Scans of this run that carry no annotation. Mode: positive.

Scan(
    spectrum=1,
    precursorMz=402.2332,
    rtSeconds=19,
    mass=[87.0383, 89.0564, 103.0333, 133.0776, 147.0555, 175.0859, 235.1048, 367.1773, 385.1880],
    intensity=[537, 1111, 1195, 1280, 558, 416, 1582, 551, 9999]
)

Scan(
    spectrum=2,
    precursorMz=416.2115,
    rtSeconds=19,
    mass=[59.0479, 103.0406, 131.0632, 147.0652, 163.0959, 177.1114, 191.0910, 235.1142, 235.1244, 251.1532, 279.1521, 281.2452, 323.1786, 346.0148, 353.1887, 399.1786, 399.2042, 399.2242, 399.2567, 416.2124],
    intensity=[381, 2871, 426, 903, 951, 330, 1715, 1114, 571, 787, 622, 624, 446, 462, 4748, 5932, 1806, 744, 496, 9999]
)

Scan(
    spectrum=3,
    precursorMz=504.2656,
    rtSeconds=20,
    mass=[103.0382, 147.0650, 191.0919, 279.1403, 323.1684, 340.0459, 343.0036, 441.2426, 487.2464, 504.2652],
    intensity=[1251, 748, 189, 343, 246, 379, 761, 864, 3503, 9999]
)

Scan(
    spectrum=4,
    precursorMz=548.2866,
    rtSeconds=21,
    mass=[89.0627, 103.0398, 133.0866, 147.0641, 177.0382, 227.0769, 230.0930, 258.0972, 283.0386, 324.1193, 336.0623, 342.1155, 389.0493, 412.1509, 485.2043, 485.2541, 512.1882, 512.2077, 513.1729, 530.2062, 531.1889, 531.2167, 531.2525, 531.2728],
    intensity=[964, 2073, 1178, 929, 679, 1154, 1549, 1230, 859, 460, 5460, 1416, 4196, 3627, 2249, 3374, 963, 1733, 3855, 4115, 9999, 6276, 1766, 981]
)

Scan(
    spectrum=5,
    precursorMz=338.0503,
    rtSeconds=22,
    mass=[71.0339, 73.0319, 88.0595, 90.0569, 177.0325, 179.0303, 196.0528, 232.0311, 285.0340],
    intensity=[2095, 443, 2225, 455, 9999, 9916, 403, 687, 1733]
)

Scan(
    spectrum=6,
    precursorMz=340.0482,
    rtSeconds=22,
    mass=[71.0382, 73.0367, 88.0644, 90.0612, 112.8980, 114.9615, 116.9646, 176.0050, 176.0666, 177.0443, 179.0399, 181.0363, 195.0352, 232.0442, 234.0458, 237.0995, 252.1203, 258.0796, 279.1114, 286.7823, 287.0429, 296.1137, 322.1280, 323.1022],
    intensity=[1335, 668, 2261, 995, 948, 502, 772, 592, 1333, 3504, 9999, 3633, 1496, 680, 956, 412, 567, 574, 2460, 454, 983, 2034, 2043, 7858]
)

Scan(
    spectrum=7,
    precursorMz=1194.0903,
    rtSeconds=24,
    mass=[234.9170, 307.0132, 308.0148, 316.9222, 332.8947, 406.9910, 414.8889, 480.9298, 575.0635, 648.9977, 817.8403, 826.6891, 827.1344, 828.1368, 837.0283, 915.7981, 1013.7544, 1013.7742, 1095.7777, 1096.2009, 1096.2550, 1111.8851, 1133.6409, 1144.8068, 1144.8593, 1161.5764, 1163.9971, 1173.6835],
    intensity=[2930, 7673, 6817, 6259, 3601, 1742, 2010, 2163, 2218, 2200, 2823, 2128, 2128, 3727, 2140, 2985, 3141, 3926, 9999, 6126, 4084, 1645, 2491, 2504, 2504, 2523, 2525, 1691]
)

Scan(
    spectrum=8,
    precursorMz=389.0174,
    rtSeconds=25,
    mass=[291.0393, 307.0137, 389.0162],
    intensity=[1109, 9999, 2073]
)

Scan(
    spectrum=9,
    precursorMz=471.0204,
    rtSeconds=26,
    mass=[291.0396, 307.0145, 389.0162, 471.0211],
    intensity=[1172, 9999, 657, 2851]
)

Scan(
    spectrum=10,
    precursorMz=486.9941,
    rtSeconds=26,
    mass=[307.0133, 389.0155, 486.9940],
    intensity=[9999, 1175, 2944]
)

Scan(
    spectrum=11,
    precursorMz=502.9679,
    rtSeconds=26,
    mass=[307.0136, 404.9889, 502.9673],
    intensity=[9999, 2824, 2209]
)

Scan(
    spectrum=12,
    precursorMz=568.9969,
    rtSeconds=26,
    mass=[291.0394, 307.0143, 389.0154, 404.9919, 471.0204, 486.9951, 568.9968],
    intensity=[633, 9999, 1412, 543, 4167, 1880, 3266]
)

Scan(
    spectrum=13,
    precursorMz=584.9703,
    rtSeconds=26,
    mass=[307.0141, 389.0178, 404.9885, 486.9934, 584.9677],
    intensity=[9999, 1290, 1003, 5746, 2942]
)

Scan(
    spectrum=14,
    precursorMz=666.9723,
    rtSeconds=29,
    mass=[136.9405, 218.9417, 291.0814, 292.8792, 307.0133, 369.3429, 389.0197, 404.9933, 425.1259, 471.0169, 486.9873, 487.0089, 502.9673, 568.9930, 666.9656],
    intensity=[910, 451, 640, 402, 9999, 451, 1699, 1605, 774, 2727, 3684, 917, 1330, 3444, 3737]
)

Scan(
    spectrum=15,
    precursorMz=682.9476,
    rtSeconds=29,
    mass=[136.9443, 234.9162, 307.0128, 389.0241, 404.9893, 425.1236, 425.1422, 426.1387, 427.1242, 427.1458, 486.9752, 486.9972, 502.9571, 542.8478, 584.9515, 584.9945, 682.9523],
    intensity=[1278, 543, 9999, 1106, 1570, 1252, 669, 488, 1020, 793, 1154, 1535, 2167, 550, 1214, 643, 4399]
)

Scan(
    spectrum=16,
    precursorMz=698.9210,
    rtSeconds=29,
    mass=[234.9094, 307.0133, 404.9982, 425.1424, 502.9464, 502.9686, 540.9225, 600.9243, 698.9142],
    intensity=[495, 9999, 4919, 3327, 1086, 5302, 1877, 3957, 5122]
)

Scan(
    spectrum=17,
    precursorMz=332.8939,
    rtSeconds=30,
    mass=[136.9404, 234.9192, 332.8968],
    intensity=[9999, 7265, 1863]
)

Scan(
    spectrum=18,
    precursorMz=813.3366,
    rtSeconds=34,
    mass=[425.1350, 426.1402, 427.1381],
    intensity=[3881, 5507, 9999]
)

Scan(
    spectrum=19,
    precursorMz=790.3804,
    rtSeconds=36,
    mass=[105.0710, 267.1233, 387.1805, 404.2069, 414.2196, 415.2176, 790.3800],
    intensity=[620, 881, 9999, 6196, 761, 737, 1813]
)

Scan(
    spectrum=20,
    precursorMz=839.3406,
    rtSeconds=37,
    mass=[425.1367, 453.1684, 839.3420],
    intensity=[2917, 9999, 1092]
)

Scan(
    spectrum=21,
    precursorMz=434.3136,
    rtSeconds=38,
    mass=[59.0621, 119.0856, 120.0892, 121.0926, 135.0803, 136.0834, 137.0868, 282.1426, 283.1443, 417.2187, 434.3121],
    intensity=[525, 4079, 2588, 671, 1706, 1176, 471, 457, 657, 9999, 3342]
)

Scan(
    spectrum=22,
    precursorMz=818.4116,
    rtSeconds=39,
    mass=[119.0855, 281.1396, 387.1793, 404.2069, 415.2121, 432.2382, 818.4091],
    intensity=[1105, 476, 2727, 1756, 9999, 4819, 2053]
)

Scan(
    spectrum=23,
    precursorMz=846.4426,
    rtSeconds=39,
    mass=[119.0857, 281.1380, 415.2116, 432.2384, 846.4430],
    intensity=[1110, 663, 9999, 4426, 1784]
)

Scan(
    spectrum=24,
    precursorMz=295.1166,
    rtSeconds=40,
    mass=[97.0327, 105.0718, 116.9691, 131.0956, 133.0661, 161.0956, 195.0368, 222.1221, 234.1384, 237.0845, 277.1064, 277.2180, 278.2340],
    intensity=[735, 3059, 3786, 854, 9511, 1263, 9999, 742, 1712, 8315, 414, 4023, 1660]
)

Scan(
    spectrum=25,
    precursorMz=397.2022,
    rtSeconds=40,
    mass=[119.0859, 133.0606, 135.0796, 149.0230, 150.0296, 199.1158, 256.9634, 263.1287, 274.9761, 397.1970],
    intensity=[9999, 421, 424, 668, 492, 566, 877, 710, 484, 9516]
)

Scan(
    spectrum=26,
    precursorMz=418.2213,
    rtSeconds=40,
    mass=[91.0561, 118.0762, 119.0489, 119.0848, 120.0878, 121.0923, 121.9040, 135.0814, 136.0814, 137.0923, 327.1673, 383.1509, 383.2251, 400.2181, 401.1934, 401.2086, 418.2208],
    intensity=[288, 460, 890, 5678, 5698, 2070, 267, 1028, 352, 283, 328, 532, 710, 242, 484, 1028, 9999]
)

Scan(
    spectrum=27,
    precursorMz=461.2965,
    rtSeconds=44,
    mass=[119.0860, 120.0893, 135.0807, 136.0849, 281.1384, 282.1422, 415.2112, 416.2158],
    intensity=[5050, 2679, 1575, 857, 547, 807, 1014, 9999]
)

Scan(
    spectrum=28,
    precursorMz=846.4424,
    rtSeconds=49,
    mass=[119.0859, 281.1386, 415.2117, 432.2382, 846.4379],
    intensity=[930, 501, 9999, 2556, 1033]
)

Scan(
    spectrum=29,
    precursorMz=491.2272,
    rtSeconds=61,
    mass=[59.0627, 116.9745, 195.0390, 267.0396, 325.0024, 365.0006, 370.9934, 371.2150, 386.9880, 412.1674, 431.2527, 432.2251, 435.2287, 435.2420, 473.3683, 491.2334],
    intensity=[2224, 96, 116, 144, 159, 127, 170, 511, 261, 179, 138, 230, 92, 138, 240, 9999]
)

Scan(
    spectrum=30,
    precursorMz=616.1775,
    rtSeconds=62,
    mass=[133.0864, 230.2430, 422.1757, 459.2808, 497.1549, 498.1383, 498.1682, 543.1396, 553.3294, 557.1627, 599.4261, 599.4487, 616.1762],
    intensity=[81, 56, 59, 106, 64, 97, 99, 58, 58, 1282, 136, 126, 9999]
)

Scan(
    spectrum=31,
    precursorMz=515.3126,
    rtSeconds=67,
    mass=[59.0624, 100.1119, 119.0850, 195.0386, 217.0218, 321.2277, 394.9666, 480.3723, 515.3136],
    intensity=[1090, 155, 133, 186, 294, 79, 176, 97, 9999]
)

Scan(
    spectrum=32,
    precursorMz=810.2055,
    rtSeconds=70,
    mass=[263.1277, 397.2039, 414.2279, 616.1761, 810.2060],
    intensity=[1052, 3901, 632, 9999, 9228]
)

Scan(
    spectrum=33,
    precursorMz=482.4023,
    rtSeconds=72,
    mass=[86.0935, 133.0885, 177.1118, 177.1194, 184.0746, 225.0529, 239.1444, 283.1768, 373.0917, 401.3436, 411.3235, 429.3322, 429.3535, 447.3477, 464.3268, 465.3570, 465.3821, 480.7474, 482.3993],
    intensity=[428, 1224, 702, 768, 4438, 346, 833, 6874, 446, 771, 312, 478, 478, 3174, 1078, 1317, 2076, 675, 9999]
)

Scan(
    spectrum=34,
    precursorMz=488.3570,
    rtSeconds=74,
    mass=[89.0648, 121.0623, 133.0856, 165.0879, 233.1915, 277.2143, 315.1782, 359.2031, 417.3762, 471.3315, 488.3530],
    intensity=[684, 544, 643, 485, 1058, 2472, 447, 2583, 643, 8456, 9999]
)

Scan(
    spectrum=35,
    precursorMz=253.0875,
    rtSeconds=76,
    mass=[59.0627, 88.9381, 116.9678, 134.9778, 152.9922, 195.0356, 253.0892],
    intensity=[3833, 449, 7670, 603, 544, 9999, 853]
)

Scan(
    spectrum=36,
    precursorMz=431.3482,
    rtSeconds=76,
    mass=[59.0625, 195.0384, 237.0814, 431.3460],
    intensity=[9560, 1238, 3071, 9999]
)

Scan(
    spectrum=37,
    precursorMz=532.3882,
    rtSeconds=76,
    mass=[86.0994, 89.0576, 104.1068, 133.0873, 177.1128, 233.1926, 262.1809, 277.2150, 403.2264, 473.1922, 476.2426, 514.3983, 515.3167, 515.3593, 532.3914],
    intensity=[126, 298, 115, 296, 120, 535, 201, 720, 489, 590, 197, 205, 154, 2524, 9999]
)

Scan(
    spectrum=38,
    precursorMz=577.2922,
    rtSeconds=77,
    mass=[59.0622, 122.0660, 184.0707, 195.0355, 278.2155, 299.2621, 456.9174, 456.9279, 560.3825, 577.2909],
    intensity=[825, 131, 80, 413, 197, 102, 379, 632, 280, 9999]
)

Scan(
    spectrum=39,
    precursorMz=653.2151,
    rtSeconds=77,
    mass=[59.0629, 104.1119, 185.0745, 616.2019, 636.2887, 653.2130],
    intensity=[1127, 70, 187, 171, 260, 9999]
)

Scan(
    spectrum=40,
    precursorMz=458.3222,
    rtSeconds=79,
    mass=[59.0622, 71.0889, 85.1009, 121.0594, 121.0703, 123.1163, 133.0880, 161.1253, 165.0943, 177.1089, 256.9740, 377.3376, 387.3281, 405.3187, 405.3371, 423.3589, 449.8064, 458.3232],
    intensity=[798, 897, 163, 390, 390, 393, 511, 675, 228, 707, 284, 2583, 1395, 1070, 713, 1094, 3706, 9999]
)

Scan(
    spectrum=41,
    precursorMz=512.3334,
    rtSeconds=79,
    mass=[104.1085, 184.0722, 318.3029, 327.1996, 431.4073, 433.9128, 459.3857, 477.3339, 477.3878, 477.4171],
    intensity=[3222, 9999, 3755, 6666, 4371, 1096, 6771, 2299, 7475, 2301]
)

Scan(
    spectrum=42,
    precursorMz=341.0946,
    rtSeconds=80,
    mass=[59.0610, 91.0563, 98.9742, 133.0658, 152.0648, 165.0711, 207.1043, 220.9474, 228.1046, 229.0483, 341.0993],
    intensity=[232, 185, 501, 1318, 186, 517, 3364, 449, 608, 1523, 9999]
)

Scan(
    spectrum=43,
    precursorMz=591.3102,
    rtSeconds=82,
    mass=[59.0630, 89.0608, 133.0857, 177.1116, 195.0340, 247.2032, 248.2104, 291.2329, 292.2366, 335.2576, 397.2856, 447.2654, 448.2659, 530.3763, 532.2535, 533.3611, 573.4075, 574.2394, 574.4026, 589.5176, 591.3083],
    intensity=[1095, 780, 1432, 592, 994, 509, 847, 1120, 1549, 461, 511, 591, 1498, 410, 1881, 509, 568, 609, 9999, 401, 9732]
)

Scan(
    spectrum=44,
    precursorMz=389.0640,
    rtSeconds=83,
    mass=[116.9685, 134.9789, 195.0359, 223.0627, 371.0554, 389.0616],
    intensity=[2705, 486, 9999, 620, 1745, 720]
)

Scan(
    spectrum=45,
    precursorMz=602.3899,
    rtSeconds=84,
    mass=[184.0735, 526.3277, 544.3366, 602.3928],
    intensity=[1095, 570, 9999, 1038]
)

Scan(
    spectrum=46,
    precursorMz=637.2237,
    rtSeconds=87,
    mass=[59.0630, 89.0652, 133.0880, 134.0882, 177.1125, 223.1426, 248.2115, 249.2178, 292.2343, 493.2917, 576.1367, 577.3782, 619.4308, 620.4377, 635.1989, 637.2185],
    intensity=[1282, 111, 112, 63, 56, 63, 53, 73, 137, 196, 152, 167, 199, 881, 106, 9999]
)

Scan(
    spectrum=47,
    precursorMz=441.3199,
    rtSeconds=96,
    mass=[59.0625, 71.0880, 89.0608, 121.0653, 133.0856, 133.0916, 135.0777, 165.0913, 177.1166, 209.1150, 227.1265, 247.2038, 291.2237, 291.2410, 315.1789, 361.0209, 364.1981, 380.9626, 383.3125, 388.3142, 406.3317, 423.3148, 424.3520, 432.8090, 441.3155],
    intensity=[3977, 434, 411, 980, 456, 434, 483, 1170, 790, 401, 298, 373, 1942, 405, 5551, 226, 340, 270, 1046, 351, 1317, 244, 1101, 370, 9999]
)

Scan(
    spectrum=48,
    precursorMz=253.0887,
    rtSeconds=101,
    mass=[59.0632, 116.9681, 134.9782, 195.0364, 253.0904],
    intensity=[3928, 6386, 583, 9999, 1002]
)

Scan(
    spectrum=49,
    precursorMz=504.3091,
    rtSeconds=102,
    mass=[184.0730, 313.2738, 361.2098, 363.2886, 443.2591, 445.2834, 478.3354, 486.2983, 487.2852, 487.3536, 487.3942, 504.3035],
    intensity=[1452, 606, 326, 4033, 361, 542, 374, 2644, 756, 2890, 378, 9999]
)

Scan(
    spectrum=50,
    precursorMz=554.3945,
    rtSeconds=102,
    mass=[184.0732, 478.3286, 496.3394, 554.3907],
    intensity=[1114, 599, 9999, 1296]
)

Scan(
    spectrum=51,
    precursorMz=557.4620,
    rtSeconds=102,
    mass=[89.0609, 133.0865, 134.0900, 177.1112, 178.1145, 265.1657, 327.1966, 371.2280, 372.2311, 498.3376, 499.3476, 522.4095, 522.4277, 526.3066, 540.4048, 540.4227, 555.6526],
    intensity=[2261, 3418, 697, 1808, 924, 559, 590, 7967, 9999, 824, 2522, 907, 564, 573, 844, 2342, 480]
)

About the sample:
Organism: Homo sapiens
This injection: clinical group: bipolar disorder (type I); method: positive mode QTOF; material: fasted plasma
Data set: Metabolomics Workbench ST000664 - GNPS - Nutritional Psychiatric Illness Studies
